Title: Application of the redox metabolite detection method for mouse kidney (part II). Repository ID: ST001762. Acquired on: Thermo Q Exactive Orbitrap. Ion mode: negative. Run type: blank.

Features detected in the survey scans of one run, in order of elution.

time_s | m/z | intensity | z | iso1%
139 | 476.241 | 1.1e5 | - | -
139 | 262.136 | 1.1e5 | - | -
139 | 385.199 | 1.1e5 | - | -
139 | 349.176 | 1.0e5 | - | -
139 | 323.150 | 9.6e4 | - | -
139 | 249.113 | 9.6e4 | - | -
139 | 329.124 | 9.0e4 | - | -
139 | 257.102 | 8.9e4 | - | -
139 | 278.111 | 8.9e4 | - | -
139 | 497.238 | 8.7e4 | - | -
139 | 380.172 | 8.5e4 | - | -
139 | 266.010 | 8.4e4 | - | -
139 | 407.171 | 7.8e4 | - | -
139 | 436.164 | 7.5e4 | - | -
139 | 340.140 | 7.4e4 | - | -
141 | 166.061 | 4.5e5 | - | -
141 | 182.964 | 3.8e5 | - | -
141 | 166.041 | 2.2e5 | - | -
141 | 131.035 | 2.1e5 | - | -
141 | 185.118 | 2.1e5 | - | -
141 | 223.134 | 1.9e5 | - | -
141 | 402.177 | 1.9e5 | - | -
141 | 146.025 | 1.6e5 | - | -
141 | 103.999 | 1.6e5 | - | -
141 | 113.024 | 1.6e5 | - | -
141 | 131.071 | 1.5e5 | - | -
141 | 172.992 | 1.4e5 | - | -
141 | 245.122 | 1.3e5 | - | -
141 | 239.150 | 1.1e5 | - | -
141 | 299.044 | 1.0e5 | - | -
141 | 296.151 | 9.8e4 | - | -
141 | 265.119 | 9.8e4 | - | -
141 | 236.174 | 9.8e4 | - | -
141 | 407.186 | 9.7e4 | - | -
141 | 287.113 | 9.3e4 | - | -
141 | 527.261 | 9.3e4 | - | -
141 | 356.161 | 8.6e4 | - | -
141 | 273.134 | 8.5e4 | - | -
141 | 242.118 | 8.2e4 | - | -
142 | 273.101 | 3.0e5 | - | -
142 | 199.061 | 2.4e5 | - | -
142 | 163.062 | 2.1e5 | - | -
142 | 248.054 | 1.9e5 | - | -
142 | 308.150 | 1.5e5 | - | -
142 | 299.152 | 1.4e5 | - | -
142 | 98.025 | 1.3e5 | - | -
142 | 254.140 | 1.2e5 | - | -
142 | 170.574 | 1.2e5 | - | -
142 | 237.610 | 1.2e5 | - | -
142 | 274.108 | 1.1e5 | - | -
142 | 333.112 | 9.9e4 | - | -
142 | 238.140 | 9.2e4 | - | -
142 | 241.056 | 9.1e4 | - | -
142 | 316.155 | 8.9e4 | - | -
142 | 474.234 | 8.4e4 | - | -
142 | 247.097 | 8.1e4 | - | -
142 | 298.047 | 7.3e4 | - | -
142 | 305.150 | 7.1e4 | - | -
142 | 403.159 | 6.6e4 | - | -
144 | 139.938 | 2.7e5 | - | -
144 | 173.071 | 2.4e5 | - | -
144 | 153.103 | 2.3e5 | - | -
144 | 176.080 | 1.6e5 | - | -
144 | 228.088 | 1.2e5 | - | -
144 | 241.072 | 1.2e5 | - | -
144 | 225.113 | 1.2e5 | - | -
144 | 228.124 | 1.1e5 | - | -
144 | 275.140 | 1.1e5 | - | -
144 | 403.180 | 9.2e4 | - | -
144 | 253.108 | 8.3e4 | - | -
144 | 290.029 | 8.3e4 | - | -
144 | 406.188 | 8.1e4 | - | -
144 | 233.118 | 7.6e4 | - | -
144 | 400.185 | 7.5e4 | - | -
144 | 347.198 | 6.9e4 | - | -
144 | 269.212 | 6.4e4 | - | -
144 | 382.085 | 6.3e4 | - | -
145 | 166.048 | 4.4e5 | - | -
145 | 145.123 | 2.4e5 | - | -
145 | 118.041 | 2.0e5 | - | -
145 | 141.092 | 1.8e5 | - | -
145 | 125.900 | 1.8e5 | - | -
145 | 222.113 | 1.7e5 | - | -
145 | 235.122 | 1.0e5 | - | -
145 | 242.603 | 1.0e5 | - | -
145 | 227.129 | 7.6e4 | - | -
145 | 291.087 | 7.5e4 | - | -
145 | 338.161 | 7.4e4 | - | -
145 | 266.103 | 6.7e4 | - | -
145 | 251.140 | 6.5e4 | - | -
145 | 353.200 | 6.4e4 | - | -
145 | 269.139 | 6.3e4 | - | -
146 | 251.103 | 8.9e4 | - | -
146 | 187.097 | 1.8e5 | - | -
146 | 169.053 | 1.8e5 | - | -
146 | 224.083 | 1.4e5 | - | -
146 | 237.025 | 1.1e5 | - | -
146 | 339.327 | 1.0e5 | - | -
146 | 311.295 | 1.0e5 | - | -
146 | 309.173 | 1.0e5 | - | -
146 | 275.113 | 8.8e4 | - | -
146 | 372.167 | 8.6e4 | - | -
146 | 253.080 | 8.6e4 | - | -
146 | 394.153 | 8.4e4 | - | -
146 | 270.252 | 8.3e4 | - | -
146 | 265.119 | 8.0e4 | - | -
146 | 279.143 | 7.4e4 | - | -
146 | 421.206 | 7.3e4 | - | -
146 | 285.153 | 7.0e4 | - | -
148 | 378.146 | 4.2e5 | 1 | 6
148 | 167.054 | 4.2e5 | - | -
148 | 180.103 | 2.4e5 | - | -
148 | 173.082 | 2.0e5 | - | -
148 | 237.105 | 1.7e5 | - | -
148 | 80.965 | 1.7e5 | - | -
148 | 72.993 | 1.5e5 | - | -
148 | 225.077 | 1.5e5 | - | -
148 | 209.082 | 1.5e5 | - | -
148 | 286.629 | 1.4e5 | - | -
148 | 221.082 | 1.3e5 | - | -
148 | 294.179 | 1.2e5 | - | -
148 | 122.033 | 1.2e5 | - | -
148 | 430.202 | 1.2e5 | - | -
148 | 471.235 | 1.1e5 | - | -
148 | 292.119 | 1.1e5 | - | -
148 | 153.056 | 1.0e5 | - | -
148 | 265.164 | 1.0e5 | - | -
148 | 228.096 | 1.0e5 | - | -
148 | 257.103 | 1.0e5 | - | -
148 | 257.968 | 1.0e5 | - | -
148 | 237.148 | 9.3e4 | - | -
148 | 186.085 | 9.3e4 | - | -
148 | 300.076 | 7.5e4 | - | -
148 | 381.190 | 7.4e4 | - | -
148 | 236.174 | 7.2e4 | - | -
148 | 325.177 | 6.9e4 | - | -
148 | 315.058 | 6.8e4 | - | -
148 | 403.209 | 6.2e4 | - | -
149 | 269.103 | 3.6e5 | - | -
149 | 321.107 | 3.3e5 | - | -
149 | 227.071 | 2.4e5 | - | -
149 | 153.092 | 2.4e5 | - | -
149 | 184.098 | 2.2e5 | - | -
149 | 172.993 | 2.2e5 | - | -
149 | 101.024 | 2.2e5 | - | -
149 | 137.024 | 1.9e5 | - | -
149 | 203.092 | 1.9e5 | - | -
149 | 160.069 | 1.9e5 | - | -
149 | 128.997 | 1.8e5 | - | -
149 | 252.616 | 1.7e5 | - | -
149 | 301.149 | 1.6e5 | - | -
149 | 75.045 | 1.2e5 | - | -
149 | 188.072 | 1.2e5 | - | -
149 | 125.061 | 1.2e5 | - | -
149 | 234.158 | 1.0e5 | - | -
149 | 284.114 | 9.6e4 | - | -
149 | 253.144 | 9.4e4 | - | -
149 | 271.082 | 9.4e4 | - | -
149 | 418.186 | 8.6e4 | - | -
149 | 246.106 | 8.6e4 | - | -
149 | 229.108 | 8.2e4 | - | -
149 | 476.240 | 7.6e4 | - | -
149 | 249.170 | 7.6e4 | - | -
149 | 290.028 | 7.5e4 | - | -
149 | 406.187 | 7.4e4 | - | -
149 | 308.048 | 6.7e4 | - | -
149 | 472.219 | 6.5e4 | - | -
151 | 79.957 | 4.1e5 | - | -
151 | 172.958 | 3.2e5 | - | -
151 | 182.082 | 2.3e5 | - | -
151 | 113.024 | 2.3e5 | - | -
151 | 125.900 | 2.0e5 | - | -
151 | 198.113 | 1.8e5 | - | -
151 | 315.164 | 1.3e5 | - | -
151 | 255.124 | 1.1e5 | - | -
151 | 237.091 | 1.0e5 | - | -
151 | 358.142 | 9.7e4 | - | -
151 | 265.155 | 9.0e4 | - | -
151 | 285.134 | 8.5e4 | - | -
151 | 235.606 | 8.4e4 | - | -
151 | 346.166 | 8.3e4 | - | -
151 | 296.150 | 7.5e4 | - | -
151 | 333.144 | 7.4e4 | - | -
151 | 404.194 | 7.2e4 | - | -
151 | 357.146 | 7.2e4 | - | -
151 | 262.108 | 6.9e4 | - | -
151 | 255.073 | 6.8e4 | - | -
151 | 256.138 | 6.8e4 | - | -
151 | 464.240 | 6.4e4 | - | -
152 | 421.169 | 4.3e5 | 1 | 6
152 | 154.081 | 3.7e5 | - | -
152 | 147.066 | 3.4e5 | - | -
152 | 155.071 | 3.1e5 | - | -
152 | 84.009 | 2.9e5 | - | -
152 | 75.009 | 2.6e5 | - | -
152 | 127.040 | 2.2e5 | - | -
152 | 196.984 | 2.1e5 | - | -
152 | 156.094 | 2.0e5 | - | -
152 | 103.999 | 2.0e5 | - | -
152 | 408.170 | 1.7e5 | - | -
152 | 183.066 | 1.7e5 | - | -
152 | 256.086 | 1.5e5 | - | -
152 | 266.010 | 1.4e5 | - | -
152 | 178.054 | 1.4e5 | - | -
152 | 287.113 | 1.2e5 | - | -
152 | 255.088 | 1.1e5 | - | -
152 | 237.610 | 1.0e5 | - | -
152 | 237.082 | 9.1e4 | - | -
152 | 504.191 | 8.5e4 | - | -
152 | 254.140 | 8.4e4 | - | -
152 | 349.186 | 8.1e4 | - | -
152 | 384.186 | 7.7e4 | - | -
152 | 308.150 | 7.3e4 | - | -
152 | 514.284 | 7.1e4 | - | -
152 | 383.171 | 6.7e4 | - | -
152 | 359.172 | 6.4e4 | - | -
152 | 245.123 | 6.3e4 | - | -
152 | 444.224 | 6.0e4 | - | -
153 | 331.141 | 7.2e4 | - | -
154 | 449.216 | 2.3e5 | - | -
154 | 166.041 | 2.3e5 | - | -
154 | 154.069 | 2.0e5 | - | -
154 | 172.579 | 1.8e5 | - | -
154 | 146.025 | 1.7e5 | - | -
154 | 329.125 | 1.3e5 | - | -
154 | 272.113 | 1.2e5 | - | -
154 | 294.180 | 1.1e5 | - | -
154 | 130.051 | 1.1e5 | - | -
154 | 366.178 | 1.1e5 | - | -
154 | 310.148 | 1.0e5 | - | -
154 | 237.222 | 1.0e5 | - | -
154 | 381.190 | 9.1e4 | - | -
154 | 497.238 | 8.4e4 | - | -
154 | 275.140 | 8.2e4 | - | -
154 | 399.203 | 6.7e4 | - | -
154 | 267.143 | 6.4e4 | - | -
154 | 298.144 | 6.3e4 | - | -
154 | 224.013 | 6.3e4 | - | -
154 | 225.150 | 6.0e4 | - | -
163 | 128.035 | 4.2e5 | - | -
163 | 96.960 | 3.4e5 | - | -
163 | 410.966 | 7.4e4 | - | -
164 | 109.041 | 4.3e5 | - | -
164 | 155.569 | 3.5e5 | - | -
164 | 632.258 | 3.5e5 | 1 | 24
164 | 103.040 | 3.3e5 | - | -
164 | 166.041 | 3.3e5 | - | -
164 | 288.058 | 3.3e5 | - | -
164 | 162.893 | 3.2e5 | - | -
164 | 88.040 | 3.2e5 | - | -
164 | 380.186 | 3.0e5 | - | -
164 | 313.143 | 3.0e5 | - | -
164 | 160.893 | 2.9e5 | - | -
164 | 105.019 | 2.7e5 | - | -
164 | 239.103 | 2.7e5 | - | -
164 | 193.087 | 2.5e5 | - | -
164 | 254.221 | 2.5e5 | - | -
164 | 130.051 | 2.3e5 | - | -
164 | 237.610 | 2.3e5 | - | -
164 | 86.025 | 2.2e5 | - | -
164 | 114.019 | 2.1e5 | - | -
164 | 172.579 | 2.1e5 | - | -
164 | 271.097 | 2.1e5 | - | -
164 | 128.997 | 2.0e5 | - | -
164 | 296.117 | 1.8e5 | - | -
164 | 289.129 | 1.7e5 | - | -
164 | 142.051 | 1.7e5 | - | -
164 | 299.153 | 1.6e5 | - | -
164 | 307.166 | 1.5e5 | - | -
164 | 181.069 | 1.5e5 | - | -
164 | 300.075 | 1.5e5 | - | -
164 | 241.119 | 1.5e5 | - | -
164 | 294.135 | 1.4e5 | - | -
164 | 347.150 | 1.4e5 | - | -
164 | 504.190 | 1.1e5 | - | -
164 | 109.029 | 1.1e5 | - | -
164 | 357.094 | 1.0e5 | - | -
165 | 225.124 | 2.2e5 | - | -
165 | 238.156 | 2.1e5 | - | -
165 | 238.073 | 1.8e5 | - | -
166 | 213.077 | 4.5e5 | - | -
166 | 170.574 | 4.0e5 | - | -
166 | 167.053 | 4.0e5 | - | -
166 | 379.138 | 3.7e5 | - | -
166 | 298.129 | 3.7e5 | - | -
166 | 213.186 | 3.5e5 | - | -
166 | 155.035 | 3.5e5 | - | -
166 | 355.098 | 3.4e5 | - | -
166 | 137.097 | 3.4e5 | - | -
166 | 367.188 | 3.4e5 | - | -
166 | 390.204 | 3.1e5 | - | -
166 | 183.066 | 3.0e5 | - | -
166 | 252.616 | 2.9e5 | - | -
166 | 168.067 | 2.9e5 | - | -
166 | 386.182 | 2.9e5 | - | -
166 | 155.053 | 2.7e5 | - | -
166 | 182.082 | 2.7e5 | - | -
166 | 205.050 | 2.7e5 | - | -
166 | 235.109 | 2.7e5 | - | -
166 | 305.170 | 2.6e5 | - | -
166 | 239.092 | 2.6e5 | - | -
166 | 248.054 | 2.5e5 | - | -
166 | 155.071 | 2.5e5 | - | -
166 | 269.103 | 2.5e5 | - | -
166 | 155.084 | 2.4e5 | - | -
166 | 133.066 | 2.4e5 | - | -
166 | 259.106 | 2.3e5 | - | -
166 | 253.119 | 2.2e5 | - | -
166 | 293.150 | 1.8e5 | - | -
166 | 203.092 | 1.8e5 | - | -
166 | 351.145 | 1.8e5 | - | -
166 | 108.082 | 1.7e5 | - | -
166 | 164.582 | 1.7e5 | - | -
166 | 249.610 | 1.7e5 | - | -
166 | 286.629 | 1.6e5 | - | -
166 | 266.139 | 1.5e5 | - | -
166 | 249.124 | 1.5e5 | - | -
166 | 326.125 | 1.4e5 | - | -
166 | 229.108 | 1.4e5 | - | -
166 | 284.114 | 1.4e5 | - | -
166 | 329.125 | 1.3e5 | - | -
166 | 272.018 | 1.3e5 | - | -
166 | 284.150 | 1.3e5 | - | -
166 | 256.086 | 1.3e5 | - | -
166 | 430.201 | 1.3e5 | - | -
166 | 253.080 | 1.2e5 | - | -
166 | 399.204 | 1.1e5 | - | -
166 | 220.600 | 1.1e5 | - | -
166 | 291.124 | 1.1e5 | - | -
166 | 280.119 | 1.0e5 | - | -
166 | 255.124 | 9.6e4 | - | -
166 | 264.124 | 8.4e4 | - | -
167 | 93.035 | 3.7e5 | - | -
167 | 197.082 | 2.8e5 | - | -
167 | 125.900 | 2.8e5 | - | -
167 | 276.124 | 2.6e5 | - | -
167 | 185.155 | 2.5e5 | - | -
167 | 179.989 | 2.4e5 | - | -
167 | 141.092 | 1.9e5 | - | -
167 | 173.082 | 1.8e5 | - | -
167 | 317.124 | 1.7e5 | - | -
167 | 250.145 | 1.7e5 | - | -
167 | 99.045 | 1.2e5 | - | -
167 | 283.118 | 1.2e5 | - | -
167 | 280.236 | 1.1e5 | - | -
167 | 275.098 | 1.1e5 | - | -
167 | 283.256 | 1.1e5 | - | -
167 | 266.010 | 9.2e4 | - | -
167 | 274.145 | 8.6e4 | - | -
167 | 310.149 | 8.5e4 | - | -
167 | 267.124 | 8.0e4 | - | -
167 | 331.267 | 7.5e4 | - | -
167 | 307.130 | 7.3e4 | - | -
167 | 257.239 | 7.3e4 | - | -
167 | 287.113 | 7.2e4 | - | -
167 | 292.119 | 7.2e4 | - | -
167 | 381.373 | 7.0e4 | - | -
167 | 313.120 | 6.6e4 | - | -
167 | 222.113 | 6.6e4 | - | -
167 | 398.181 | 6.5e4 | - | -
167 | 308.151 | 6.3e4 | - | -
167 | 308.048 | 6.2e4 | - | -
167 | 269.140 | 6.0e4 | - | -
168 | 262.145 | 1.3e5 | - | -
169 | 211.097 | 2.3e5 | - | -
169 | 223.029 | 2.0e5 | - | -
169 | 74.991 | 1.6e5 | - | -
169 | 105.936 | 1.6e5 | - | -
169 | 241.108 | 1.4e5 | - | -
169 | 301.148 | 1.4e5 | - | -
169 | 280.622 | 1.4e5 | - | -
169 | 205.098 | 1.0e5 | - | -
169 | 326.161 | 9.1e4 | - | -
169 | 225.113 | 8.6e4 | - | -
169 | 279.143 | 7.6e4 | - | -
169 | 228.124 | 7.4e4 | - | -
169 | 250.611 | 7.0e4 | - | -
169 | 275.092 | 6.5e4 | - | -
169 | 243.134 | 6.5e4 | - | -
169 | 381.203 | 6.2e4 | - | -
169 | 281.114 | 6.0e4 | - | -
169 | 354.156 | 6.0e4 | - | -
169 | 322.110 | 5.9e4 | - | -
169 | 437.196 | 5.7e4 | - | -
170 | 252.135 | 4.1e5 | - | -
170 | 236.140 | 3.9e5 | - | -
170 | 166.060 | 3.9e5 | - | -
170 | 154.094 | 3.8e5 | - | -
170 | 237.140 | 3.3e5 | - | -
170 | 270.098 | 2.4e5 | - | -
170 | 254.103 | 2.4e5 | - | -
170 | 196.984 | 2.2e5 | - | -
170 | 225.077 | 2.0e5 | - | -
170 | 224.112 | 1.9e5 | - | -
170 | 132.868 | 1.8e5 | - | -
170 | 153.092 | 1.7e5 | - | -
170 | 201.113 | 1.6e5 | - | -
170 | 366.178 | 1.5e5 | - | -
170 | 270.135 | 1.4e5 | - | -
170 | 265.119 | 1.2e5 | - | -
